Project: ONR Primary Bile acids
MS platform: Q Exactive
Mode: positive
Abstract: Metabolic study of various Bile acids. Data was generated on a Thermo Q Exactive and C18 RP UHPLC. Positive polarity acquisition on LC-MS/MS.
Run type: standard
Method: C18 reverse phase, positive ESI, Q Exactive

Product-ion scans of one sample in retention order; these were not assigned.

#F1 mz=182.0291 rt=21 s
Very strong, >60%: 159.0132. Medium, 5-25%: 113.9638 116.9655 130.9817 131.9744 144.9978 156.9978 158.0173. Weak, <5%: 72.9376 80.9454 84.9599 98.9562 140.0683 141.9584 159.9695 160.0142 171.8586.

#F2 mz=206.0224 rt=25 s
Very strong, >60%: 183.0064. Medium, 5-25%: 107.1483 130.8566 173.0221 184.9858 206.0226.

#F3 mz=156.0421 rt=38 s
Very strong, >60%: 113.9636 156.0421. Strong, 25-60%: 72.9374 115.9641. Medium, 5-25%: 56.9652 73.9379 74.0967 74.9377 90.9477 114.9669 130.0629 131.9740 133.9740. Weak, <5%: 112.0520 132.9768.

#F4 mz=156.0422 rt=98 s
Very strong, >60%: 113.9638 156.0423. Strong, 25-60%: 72.9374 131.9743. Medium, 5-25%: 56.9653 73.9380 74.0968 74.9378 90.9478 114.9652 115.9643 130.0630 133.9741. Weak, <5%: 59.0527 66.0730 80.0295 112.0519 113.0014 132.9760.

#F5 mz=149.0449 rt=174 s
Very strong, >60%: 122.0193 149.0451. Strong, 25-60%: 99.0033 105.0336 107.9507 125.9611 130.9666 132.0039. Medium, 5-25%: 71.9297 72.9373 73.0471 75.0264 80.0642 89.9400 91.0575 93.0368 93.0701 97.0078 124.0139.

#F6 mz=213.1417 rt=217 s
Very strong, >60%: 213.1418. Strong, 25-60%: 145.0426. Medium, 5-25%: 84.9598 129.0478 131.0269 179.0999 195.1312 197.1109. Weak, <5%: 74.0192 94.9890 116.1425 128.1274.

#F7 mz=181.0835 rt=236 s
Very strong, >60%: 56.9653. Strong, 25-60%: 97.9913 116.9720 140.0680. Medium, 5-25%: 74.0967 98.9617 116.0016 123.0415 134.0122 139.9878 176.9806 181.0845. Weak, <5%: 57.8900 62.0571 169.8634.

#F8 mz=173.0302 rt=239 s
Very strong, >60%: 122.0192 150.0142. Medium, 5-25%: 89.9398 99.0033 130.9661 132.0035 148.9772. Weak, <5%: 97.0075 104.0087 107.9503 125.9609 149.9405 173.0300.

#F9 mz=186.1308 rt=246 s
Very strong, >60%: 163.1148. Strong, 25-60%: 61.0109 75.0264 79.0212 84.9598 93.0366 145.1041. Medium, 5-25%: 74.0964 77.0057 95.0161 107.0524 151.8069.

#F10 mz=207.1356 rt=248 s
Very strong, >60%: 84.9598. Strong, 25-60%: 143.9969. Medium, 5-25%: 102.9704 125.9861 149.0595 162.0069 207.1355. Weak, <5%: 83.0607 102.9760 110.0325 115.9640 120.9806 149.0235 162.9381 177.0889 185.0394.

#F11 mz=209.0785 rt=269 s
Very strong, >60%: 84.9599. Medium, 5-25%: 102.9705 120.9808 125.9865 143.9971 149.0602 186.9646 209.0785.

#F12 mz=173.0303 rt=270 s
Very strong, >60%: 122.0193 150.0143. Medium, 5-25%: 99.0032 132.0037 148.9774. Weak, <5%: 89.9399 97.0076 107.9503 125.9611 130.9666 149.9408.

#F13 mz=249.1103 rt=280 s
Very strong, >60%: 193.0829 204.9580. Strong, 25-60%: 54.0420 70.0820 142.0448.

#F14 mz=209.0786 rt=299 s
Very strong, >60%: 84.9599. Strong, 25-60%: 143.9971. Medium, 5-25%: 102.9704 113.0356 117.9596 125.9862 149.0601 151.8819 186.9644 209.0785.

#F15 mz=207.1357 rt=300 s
Very strong, >60%: 84.9598. Strong, 25-60%: 143.9969. Medium, 5-25%: 102.9701 120.9806 125.9861 149.0600 207.1358. Weak, <5%: 56.9251 63.9022 115.9644 139.8766 162.0075 202.9622.

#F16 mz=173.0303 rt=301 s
Very strong, >60%: 122.0193 150.0143. Medium, 5-25%: 99.0033 132.0034 148.9776. Weak, <5%: 89.9401 125.9610 130.9666 149.9408.

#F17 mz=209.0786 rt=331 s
Very strong, >60%: 84.9598. Strong, 25-60%: 143.9964. Medium, 5-25%: 102.9703 117.9593 125.9863 149.0599 186.9647 209.0790. Weak, <5%: 157.0577 193.1860.

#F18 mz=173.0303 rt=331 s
Very strong, >60%: 122.0192 150.0141. Medium, 5-25%: 99.0031 132.0036 148.9775 149.9406. Weak, <5%: 90.9034 130.9669.

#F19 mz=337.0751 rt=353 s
Very strong, >60%: 337.0730. Weak, <5%: 53.9053 92.8970 118.9246 176.0471 232.1446.

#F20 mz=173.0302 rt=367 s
Very strong, >60%: 122.0192 150.0141. Medium, 5-25%: 99.0030 132.0036 148.9770 149.9403. Weak, <5%: 61.0479 90.9031 97.0075 100.0243 104.0091 118.0344 123.9554 126.0560 131.9296 144.8163 151.0176 166.0243 173.0296.

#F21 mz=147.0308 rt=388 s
Very strong, >60%: 124.0148. Medium, 5-25%: 122.0192 123.9643 142.0255. Weak, <5%: 64.9276 97.0076 147.0309.

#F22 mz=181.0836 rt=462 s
Very strong, >60%: 116.9719. Strong, 25-60%: 56.9653 139.9878 140.0681. Medium, 5-25%: 57.9352 74.0968 97.9912 113.9639 116.0019 123.0417. Weak, <5%: 98.9615 181.0837.

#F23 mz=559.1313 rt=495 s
Very strong, >60%: 559.1310. Weak, <5%: 90.9632 298.8737 550.0573.

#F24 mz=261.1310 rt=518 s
Very strong, >60%: 261.1311. Medium, 5-25%: 147.1350 148.8786 153.0646 164.1363 193.8576.

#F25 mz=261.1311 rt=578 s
Very strong, >60%: 261.1306. Medium, 5-25%: 54.9683 65.0920 91.8677.

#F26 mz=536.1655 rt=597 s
Very strong, >60%: 299.0618. Strong, 25-60%: 149.0449 167.0555. Medium, 5-25%: 73.0471 91.0574 223.0638 225.0431 239.0950 281.0511 283.0306 300.0623 344.9766 359.0288 415.0368. Weak, <5%: 221.0845 503.1080.

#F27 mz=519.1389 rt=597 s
Very strong, >60%: 299.0618. Strong, 25-60%: 91.0574 167.0555. Medium, 5-25%: 73.0471 149.0449 225.0428 239.0954 281.0512 283.0303 300.0623 344.9764 359.0296 415.0357. Weak, <5%: 168.0557 221.0838 223.0639 282.0528 345.9777.

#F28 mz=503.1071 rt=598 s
Very strong, >60%: 167.0556 299.0617. Strong, 25-60%: 91.0575 149.0451. Medium, 5-25%: 73.0472 239.0945 281.0514 283.0302 300.0618 344.9766 359.0292 415.0357. Weak, <5%: 168.0570 221.0840 282.0526 345.9778.

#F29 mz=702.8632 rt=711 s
Very strong, >60%: 158.9639 226.9514. Strong, 25-60%: 90.9766. Medium, 5-25%: 362.9266. Weak, <5%: 91.8686 200.0920 227.9552 294.9398 321.1255 393.3646 430.9127 595.8097.

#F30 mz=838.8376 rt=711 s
Very strong, >60%: 226.9514. Strong, 25-60%: 90.9766 158.9642. Medium, 5-25%: 362.9263 430.9152. Weak, <5%: 191.8470 307.8701 339.0447.

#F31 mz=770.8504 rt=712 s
Very strong, >60%: 226.9512. Strong, 25-60%: 90.9767 158.9642. Medium, 5-25%: 69.9020 121.9737 155.8435 174.9969 357.1997 362.9268 551.6951 577.6664. Weak, <5%: 50.8949.

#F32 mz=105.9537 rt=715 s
Very strong, >60%: 64.9276. Strong, 25-60%: 97.0076. Medium, 5-25%: 60.9869 65.0263 66.0342 78.9973 99.0032. Weak, <5%: 55.0183 61.9917 62.9295 64.0186 65.9408 84.0097 105.9536.
